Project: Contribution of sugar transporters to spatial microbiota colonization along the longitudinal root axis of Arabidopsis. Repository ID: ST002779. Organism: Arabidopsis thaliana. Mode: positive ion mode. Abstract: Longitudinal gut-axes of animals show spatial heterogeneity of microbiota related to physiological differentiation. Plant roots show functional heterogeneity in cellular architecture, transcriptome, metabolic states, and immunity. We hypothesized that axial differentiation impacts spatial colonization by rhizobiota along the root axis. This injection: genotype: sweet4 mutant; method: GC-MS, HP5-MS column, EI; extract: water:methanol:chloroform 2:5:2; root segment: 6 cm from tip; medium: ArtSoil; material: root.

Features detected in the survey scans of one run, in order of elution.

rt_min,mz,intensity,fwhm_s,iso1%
13.57,317.1,4.6e3,2,-
13.57,255.0,3.4e3,2,-
13.57,271.1,2.7e3,2,-
13.58,253.0,3.8e3,2,28
13.59,309.1,7.4e3,2,34
13.62,307.1,5.0e3,2,31
13.62,277.1,2.9e3,2,-
13.62,292.1,2.3e4,2,32
13.62,333.1,4.9e3,2,-
13.65,152.0,3.8e3,4,-
13.65,71.0,3.2e3,4,-
13.68,317.1,8.4e3,2,24
13.68,66.9,3.1e3,32,-
13.68,199.0,2.5e3,3,-
13.68,295.1,1.4e4,1,23
13.68,221.1,5.9e3,2,22
13.68,201.1,5.7e3,2,22
13.68,251.1,3.2e3,1,-
13.69,247.1,1.0e4,2,20
13.69,257.1,4.6e3,3,-
13.69,220.1,3.3e3,3,-
13.70,188.1,7.2e3,2,-
13.70,299.1,1.7e4,2,26
13.70,172.0,4.6e3,2,-
13.70,315.0,3.0e3,2,34
13.70,114.0,3.0e3,3,-
13.70,174.1,5.7e3,3,-
13.70,314.1,2.9e3,3,-
13.73,274.1,6.3e3,2,29
13.74,364.2,8.6e3,2,32
13.74,276.1,7.1e3,2,-
13.74,319.1,2.7e3,3,-
13.74,205.1,1.3e4,2,-
13.74,307.1,1.3e4,2,31
13.74,305.1,1.2e4,2,30
13.74,189.0,1.0e4,2,-
13.74,277.1,9.5e3,2,31
13.74,221.1,5.6e3,3,-
13.74,257.0,4.3e3,3,-
13.74,190.0,2.5e3,2,-
13.75,333.1,9.8e3,2,34
13.75,204.1,9.7e3,2,-
13.75,143.0,4.4e3,3,-
13.75,331.1,4.1e3,2,-
13.75,206.1,3.7e3,2,-
13.75,421.2,2.4e3,2,-
13.76,146.1,4.6e3,2,-
13.79,204.1,3.4e3,2,-
13.81,260.1,4.3e3,3,-
13.84,82.0,3.6e3,2,-
13.84,68.1,3.4e3,2,-
13.84,219.0,3.6e3,2,-
13.84,154.0,2.8e3,2,-
13.84,346.1,2.7e3,2,-
13.84,451.3,2.6e3,2,-
13.84,128.1,2.3e4,2,-
13.84,244.1,2.2e4,2,23
13.84,258.1,1.1e4,2,27
13.84,172.1,6.8e3,2,-
13.84,129.0,6.6e3,2,-
13.84,218.1,5.5e3,2,-
13.84,115.0,5.1e3,2,-
13.84,156.0,4.6e3,5,-
13.84,186.0,3.8e3,2,-
13.84,216.0,2.6e3,2,-
13.85,392.2,5.9e3,3,32
13.85,302.1,4.1e3,4,-
13.87,204.1,2.2e4,2,-
13.87,205.1,6.3e3,4,-
13.87,206.0,2.9e3,3,-
13.88,155.0,5.7e3,3,-
13.89,403.0,5.2e3,1,33
13.89,325.9,3.0e3,1,-
13.89,145.0,2.7e3,2,-
13.89,207.0,2.3e4,2,22
13.89,401.0,1.6e4,2,40
13.89,295.1,1.0e4,2,34
13.89,267.0,1.0e4,2,28
13.89,325.0,7.6e3,2,-
13.89,475.0,6.6e3,2,-
13.89,459.0,6.5e3,2,46
13.89,326.9,5.3e3,2,32
13.89,476.0,3.4e3,2,-
13.89,265.0,3.2e3,2,-
13.89,339.0,2.8e3,2,35
13.89,413.1,2.7e3,1,43
13.89,489.1,2.7e3,2,-
13.89,415.0,4.0e3,2,41
13.90,118.0,3.0e3,3,-
13.92,299.0,3.9e3,2,34
13.95,193.0,3.9e3,3,-
13.95,199.1,3.5e3,4,-
13.97,142.1,1.1e4,2,-
13.97,174.1,6.2e3,2,-
13.97,175.0,2.8e3,4,-
13.97,203.1,2.6e3,1,-
13.97,217.1,1.8e4,4,-
13.97,218.1,5.3e3,4,-
13.98,281.0,2.9e3,2,30
13.99,256.1,3.1e3,2,-
13.99,157.1,6.8e3,2,-
14.00,141.0,3.1e3,3,-
14.00,117.0,1.2e4,3,-
14.00,333.1,9.7e3,2,36
14.00,292.1,5.6e3,2,-
14.00,219.1,3.8e3,4,-
14.00,171.0,2.8e3,4,-
14.01,133.0,1.8e4,2,-
14.01,305.1,1.8e4,2,32
14.01,129.0,1.7e4,2,-
14.01,221.1,1.5e4,3,23
14.01,231.1,1.2e4,2,27
14.01,143.0,7.5e3,3,-
14.01,285.0,7.5e3,2,26
14.01,229.1,6.7e3,2,-
14.01,303.1,5.9e3,2,29
14.01,215.0,4.6e3,2,-
14.01,150.0,4.4e3,3,-
14.01,116.0,4.4e3,3,-
14.01,245.0,4.4e3,2,-
14.01,190.0,3.2e3,2,-
14.01,201.0,2.6e3,2,-
14.01,465.2,2.3e4,2,39
14.01,183.0,1.9e4,2,-
14.01,257.0,1.8e4,2,29
14.01,67.0,8.7e3,2,-
14.01,185.0,6.6e3,2,-
14.01,319.1,6.6e3,2,29
14.01,115.0,6.3e3,3,-
14.01,301.1,5.2e3,2,-
14.01,163.0,3.3e3,2,21
14.01,111.0,3.1e3,2,-
14.01,99.0,3.1e3,3,-
14.01,331.1,2.5e3,2,-
14.01,189.0,5.0e3,5,-
14.07,242.2,3.7e3,2,-
14.08,160.1,6.5e3,2,-
14.08,132.0,1.4e4,2,-
14.08,129.0,1.1e4,2,-
14.08,145.0,6.8e3,2,-
14.08,201.1,2.8e3,2,-
14.09,300.2,2.4e3,2,-
14.09,217.1,2.3e4,2,-
14.09,191.0,6.2e3,3,-
14.09,218.1,8.2e3,3,-
14.10,204.1,5.3e3,4,-
14.11,209.1,1.0e4,2,-
14.11,118.1,1.5e4,3,-
14.11,224.1,1.0e4,2,20
14.11,194.0,3.8e3,2,-
14.11,179.0,3.7e3,2,-
14.11,119.0,4.7e3,3,-
14.11,292.1,1.8e4,2,29
14.11,219.1,7.0e3,3,-
14.11,189.1,5.1e3,4,-
14.11,231.1,4.7e3,3,-
14.11,254.1,3.5e3,2,-
14.11,210.1,3.4e3,2,-
14.11,220.1,2.6e3,3,-
14.11,271.0,2.4e3,2,-
14.12,333.1,1.6e4,2,34
14.12,277.1,3.2e3,3,-
14.12,305.1,5.8e3,2,-
14.19,175.0,2.6e3,2,-
14.20,174.1,1.1e4,2,-
14.20,173.0,2.8e3,2,-
14.20,200.1,2.6e3,2,-
14.20,316.1,3.8e3,2,26
14.22,254.2,9.3e3,1,21
14.26,379.2,5.9e3,2,30
14.28,256.0,2.4e3,3,-
14.28,89.0,1.9e4,2,11
14.28,101.0,1.1e4,2,-
14.28,189.0,1.1e4,3,-
14.28,204.1,8.8e3,4,-
14.28,163.0,5.0e3,3,-
14.28,230.1,4.6e3,2,-
14.28,216.0,3.7e3,3,-
14.28,99.0,3.6e3,3,-
14.28,228.0,3.2e3,2,-
14.28,304.0,2.8e3,2,-
14.28,103.0,2.3e4,3,12
14.28,117.0,2.0e4,3,16
14.28,231.1,1.8e4,2,-
14.28,143.0,1.5e4,3,18
14.28,172.1,9.6e3,2,-
14.28,116.0,9.5e3,3,-
14.28,191.0,9.4e3,4,-
14.28,72.1,9.2e3,3,-
14.28,176.0,8.9e3,2,-
14.28,156.0,6.3e3,2,-
14.28,264.1,6.1e3,2,-
14.28,214.1,5.9e3,2,-
14.28,258.1,5.8e3,2,-
14.28,232.1,5.5e3,2,-
14.28,200.0,5.1e3,2,-
14.28,215.1,4.2e3,3,-
14.28,102.0,4.0e3,3,-
14.28,113.0,3.8e3,3,-
14.28,203.1,3.5e3,6,-
14.28,135.0,3.5e3,4,-
14.28,272.1,3.4e3,2,-
14.28,233.1,3.4e3,3,-
14.28,406.2,3.2e3,2,32
14.28,248.0,3.2e3,3,-
14.28,261.1,3.1e3,3,-
14.28,234.0,2.7e3,2,-
14.28,186.0,2.7e3,2,-
14.28,422.1,2.6e3,2,28
14.28,201.0,2.6e3,3,-
14.28,226.0,2.4e3,2,-
14.29,205.1,8.6e3,3,-
14.29,218.1,7.7e3,6,-
14.29,288.1,4.6e3,2,-
14.29,244.1,4.6e3,3,-
14.29,190.0,3.6e3,3,-
14.29,332.1,3.4e3,2,-
14.29,229.0,2.9e3,2,-
14.29,289.1,2.4e3,2,-
14.29,259.0,2.7e3,3,-
14.32,275.1,3.3e3,2,-
14.32,211.0,4.1e3,2,-
14.35,347.1,5.4e3,2,36
14.35,333.1,3.1e3,5,-
14.35,293.1,2.6e3,3,-
14.35,243.1,7.9e3,4,-
14.35,220.1,3.3e3,5,-
14.35,192.0,3.0e3,3,-
14.35,335.2,1.6e4,2,29
14.35,257.1,7.4e3,3,-
14.36,264.1,2.4e4,2,26
14.36,279.1,6.2e3,2,26
14.38,159.0,3.5e3,2,-
14.39,207.0,1.9e4,2,21
14.39,295.1,1.9e4,2,30
14.39,281.0,1.5e4,2,32
14.39,369.1,9.3e3,2,-
14.39,219.1,7.5e3,8,-
14.39,370.1,3.8e3,2,-
14.39,341.0,3.3e3,2,-
14.39,401.0,2.8e3,1,36
14.39,267.0,2.6e3,2,-
14.39,217.1,2.2e4,3,-
14.39,271.1,6.5e3,2,-
14.39,355.1,4.6e3,2,-
14.39,83.0,4.3e3,8,-
14.39,242.0,4.1e3,2,-
14.39,345.1,4.0e3,4,-
14.40,307.1,5.3e3,2,35
14.43,327.0,3.8e3,2,32
14.43,156.0,5.6e3,2,-
14.43,405.1,3.1e3,2,41
14.43,172.0,3.1e3,2,-
14.43,187.0,2.6e3,2,-
14.44,84.0,5.9e3,2,-
14.44,170.0,2.6e3,2,-
14.44,227.1,7.5e3,2,-
14.44,202.1,4.1e3,2,-
14.46,241.1,3.0e3,2,-
14.48,179.1,7.8e3,2,-
14.50,245.1,1.2e4,2,-
14.50,246.1,5.5e3,2,-
14.50,231.1,4.7e3,3,-
14.50,247.0,3.1e3,3,-
14.50,258.0,2.6e3,3,-
14.50,176.0,3.2e3,2,-
14.51,288.1,4.4e3,2,24
14.51,172.0,3.9e3,4,-
14.53,242.0,4.7e3,2,-
14.53,389.1,3.5e3,2,-
14.53,364.2,3.7e3,3,-
14.58,177.0,3.1e3,3,-
14.58,81.0,2.7e3,2,-
14.58,346.1,2.7e3,2,-
14.58,365.2,1.6e4,2,32
14.58,221.1,1.2e4,2,25
14.58,89.0,1.2e4,2,-
14.58,301.1,6.5e3,2,-
14.58,163.0,5.7e3,2,20
14.58,375.2,5.7e3,2,42
14.58,291.1,4.0e3,2,-
14.59,229.1,1.7e4,2,-
14.59,335.1,1.0e4,2,30
14.59,435.2,9.2e3,2,35
14.59,345.1,6.7e3,2,-
14.59,169.0,6.3e3,2,-
14.59,361.1,5.2e3,2,31
14.59,271.1,4.8e3,2,-
14.59,113.0,4.7e3,3,-
14.59,233.1,4.5e3,2,-
14.59,197.0,4.2e3,2,-
14.59,307.1,2.3e4,3,30
14.59,191.1,2.0e4,2,18
14.59,159.0,1.7e4,2,-
14.59,143.0,1.5e4,2,-
14.59,230.1,8.8e3,2,-
14.59,257.1,8.2e3,2,-
14.59,160.1,6.2e3,2,-
14.59,142.0,5.1e3,3,-
14.59,71.0,4.5e3,3,-
14.59,150.0,4.4e3,3,-
14.59,135.0,4.4e3,3,-
14.59,273.1,3.2e3,2,-
14.59,170.0,2.9e3,2,-
14.59,406.2,2.7e3,2,-
14.59,202.1,2.2e4,2,-
14.59,116.0,2.1e4,2,-
14.59,132.0,2.0e4,2,-
14.59,99.0,1.9e4,2,-
14.59,101.0,1.9e4,2,-
14.59,259.1,1.7e4,2,-
14.59,102.0,1.4e4,2,-
14.59,158.0,1.4e4,2,-
14.59,115.0,1.3e4,2,-
14.59,246.1,1.3e4,2,-
14.59,203.1,1.3e4,2,-
14.59,260.1,1.1e4,2,-
14.59,215.1,1.0e4,2,-
14.59,86.0,1.0e4,2,-
14.59,231.1,9.6e3,2,-
14.59,175.0,9.5e3,2,-
14.59,84.0,7.9e3,2,-
14.59,303.1,7.3e3,2,-
14.59,200.1,6.7e3,2,-
14.59,70.0,6.6e3,2,-
14.59,85.0,6.6e3,2,-
14.59,216.1,5.9e3,2,-
14.59,314.1,5.7e3,2,-
14.59,141.0,5.7e3,2,-
14.59,199.1,5.6e3,2,-
14.59,155.0,5.4e3,2,-
14.59,289.1,5.0e3,2,-
14.59,118.0,4.8e3,2,-
14.59,228.1,4.7e3,2,-
14.59,285.1,4.6e3,2,-
14.59,145.0,4.3e3,2,-
14.59,213.1,4.0e3,2,-
14.59,156.0,3.8e3,2,-
14.59,161.0,3.7e3,2,-
14.59,241.1,3.6e3,2,-
14.59,208.0,3.4e3,3,-
14.59,232.1,3.3e3,2,-
14.59,227.0,3.2e3,2,-
14.59,128.0,3.0e3,3,-
14.59,304.1,3.0e3,2,-
14.59,272.1,2.8e3,2,-
14.59,176.0,2.8e3,2,-
14.59,341.1,2.6e3,2,-
14.59,98.0,2.5e3,2,-
14.59,290.1,2.4e3,2,-
14.60,318.1,1.2e4,2,-
14.60,242.1,1.2e4,2,-
14.60,288.1,1.1e4,2,-
14.60,186.1,9.8e3,2,-
14.60,302.1,8.1e3,2,-
14.60,315.1,7.8e3,2,-
14.60,329.1,6.3e3,2,-
14.60,144.0,5.3e3,2,-
14.60,185.0,4.4e3,2,-
14.60,114.0,4.3e3,2,-
14.60,214.1,3.9e3,2,-
14.60,198.0,3.9e3,2,-
14.61,364.2,3.1e3,3,-
14.64,520.3,1.3e4,2,32
14.64,403.2,8.6e3,2,40
14.64,503.3,7.8e3,2,48
14.65,160.0,3.7e3,2,-
14.68,236.0,4.9e3,2,24
14.68,422.3,3.0e3,2,35
14.70,295.1,1.9e4,2,28
14.70,169.0,1.1e4,2,-
14.70,178.0,4.6e3,2,-
14.70,273.0,3.1e3,3,-
14.70,361.2,3.1e3,3,-
14.70,203.1,1.7e4,2,-
14.70,146.1,1.7e4,2,-
14.70,377.2,1.4e4,2,38
14.70,287.1,7.0e3,2,27
14.70,271.1,5.4e3,2,-
14.70,317.1,5.1e3,2,-
14.70,185.0,3.7e3,3,-
14.70,81.0,3.7e3,2,-
14.70,335.1,2.6e3,2,-
14.70,290.1,9.3e3,2,-
14.70,303.1,4.5e3,2,-
14.70,289.1,3.0e3,3,-
14.70,255.0,2.9e3,2,-
14.72,188.1,7.6e3,3,-
14.72,241.1,3.6e3,4,-
14.74,432.2,3.9e3,3,-
14.74,433.2,3.7e3,2,-
14.74,240.1,3.9e3,2,-
14.74,257.1,3.6e3,2,-
14.74,554.3,2.7e3,2,-
14.75,234.1,2.2e4,2,-
14.75,101.0,2.2e4,2,-
14.75,232.1,2.1e4,2,-
14.75,177.1,1.8e4,2,22
14.75,114.0,1.6e4,2,-
14.75,173.1,1.5e4,2,-
